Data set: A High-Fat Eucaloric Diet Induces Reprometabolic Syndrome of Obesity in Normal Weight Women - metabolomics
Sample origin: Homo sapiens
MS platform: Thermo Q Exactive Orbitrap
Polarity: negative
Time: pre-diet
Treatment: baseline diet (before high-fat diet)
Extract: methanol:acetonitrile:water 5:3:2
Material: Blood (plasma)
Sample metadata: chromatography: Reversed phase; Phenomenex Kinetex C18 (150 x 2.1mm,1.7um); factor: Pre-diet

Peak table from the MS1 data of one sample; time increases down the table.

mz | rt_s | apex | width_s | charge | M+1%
200.953 | 275 | 1.0e4 | 6 | - | -
172.964 | 276 | 1.3e4 | 5 | - | -
164.956 | 276 | 1.1e4 | 5 | - | -
311.902 | 276 | 9.9e3 | 4 | - | -
145.097 | 277 | 1.1e4 | 8 | - | -
241.870 | 277 | 1.3e4 | 6 | - | -
254.907 | 278 | 1.3e4 | 4 | - | -
210.052 | 278 | 9.8e3 | 12 | - | -
129.018 | 279 | 1.1e4 | 18 | - | -
126.066 | 279 | 1.0e4 | 8 | - | -
164.082 | 279 | 9.8e3 | 7 | - | -
192.041 | 279 | 9.6e3 | 2 | - | -
172.965 | 280 | 1.4e4 | 5 | - | -
122.035 | 280 | 2.6e5 | 7 | - | -
156.029 | 280 | 1.1e4 | 8 | - | -
100.998 | 281 | 1.3e5 | 5 | - | -
105.029 | 281 | 1.1e4 | 4 | - | -
80.000 | 281 | 1.1e4 | 3 | - | -
185.154 | 281 | 1.0e4 | 5 | - | -
176.075 | 282 | 1.1e4 | 8 | - | -
115.998 | 282 | 9.9e3 | 5 | - | -
311.902 | 283 | 1.1e4 | 7 | - | -
118.926 | 284 | 1.4e5 | 3 | - | -
112.022 | 284 | 1.2e4 | 7 | - | -
203.067 | 284 | 1.1e4 | 10 | - | -
200.952 | 284 | 1.0e4 | 5 | - | -
142.013 | 284 | 1.2e4 | 15 | - | -
235.954 | 284 | 9.8e3 | 15 | - | -
127.977 | 285 | 9.9e3 | 3 | - | -
196.910 | 285 | 9.5e3 | 6 | - | -
125.023 | 286 | 9.8e3 | 6 | - | -
192.077 | 286 | 1.2e4 | 16 | - | -
234.932 | 286 | 1.0e4 | 5 | - | -
183.052 | 286 | 1.0e4 | 3 | - | -
118.926 | 286 | 1.5e5 | 3 | - | -
115.002 | 286 | 1.9e4 | 9 | - | -
172.965 | 286 | 1.5e4 | 8 | - | -
147.040 | 286 | 1.3e4 | 25 | - | -
350.861 | 286 | 1.2e4 | 8 | - | -
214.948 | 286 | 1.2e4 | 16 | - | -
211.919 | 286 | 1.2e4 | 6 | - | -
129.066 | 286 | 1.0e4 | 5 | - | -
172.964 | 287 | 1.3e4 | 4 | - | -
122.035 | 287 | 2.3e5 | 2 | - | -
172.997 | 287 | 1.5e4 | 12 | - | -
135.044 | 287 | 1.1e4 | 7 | - | -
190.928 | 287 | 9.5e3 | 6 | - | -
142.013 | 288 | 1.1e4 | 2 | - | -
184.036 | 288 | 1.0e4 | 16 | - | -
168.910 | 288 | 1.1e4 | 9 | - | -
370.869 | 289 | 1.3e4 | 14 | - | -
135.066 | 291 | 1.2e4 | 11 | - | -
86.006 | 291 | 1.1e4 | 11 | - | -
144.974 | 291 | 1.1e4 | 8 | - | -
209.961 | 291 | 1.0e4 | 3 | - | -
208.072 | 291 | 1.0e4 | 5 | - | -
155.008 | 291 | 9.9e3 | 5 | - | -
142.995 | 291 | 9.7e3 | 9 | - | -
122.035 | 291 | 2.6e5 | 6 | - | -
118.926 | 291 | 1.4e5 | 2 | - | -
131.035 | 291 | 2.0e4 | 10 | - | -
105.029 | 291 | 1.0e4 | 8 | - | -
122.966 | 292 | 1.4e4 | 13 | - | -
230.955 | 292 | 1.1e4 | 6 | - | -
155.009 | 292 | 1.0e4 | 7 | - | -
128.003 | 293 | 1.2e4 | 7 | - | -
150.961 | 293 | 1.1e4 | 8 | - | -
118.926 | 294 | 1.3e5 | 2 | - | -
131.035 | 294 | 1.8e4 | 6 | - | -
115.002 | 296 | 1.4e4 | 4 | - | -
258.922 | 296 | 1.0e4 | 2 | - | -
134.071 | 297 | 9.8e3 | 3 | - | -
118.926 | 298 | 1.3e5 | 3 | - | -
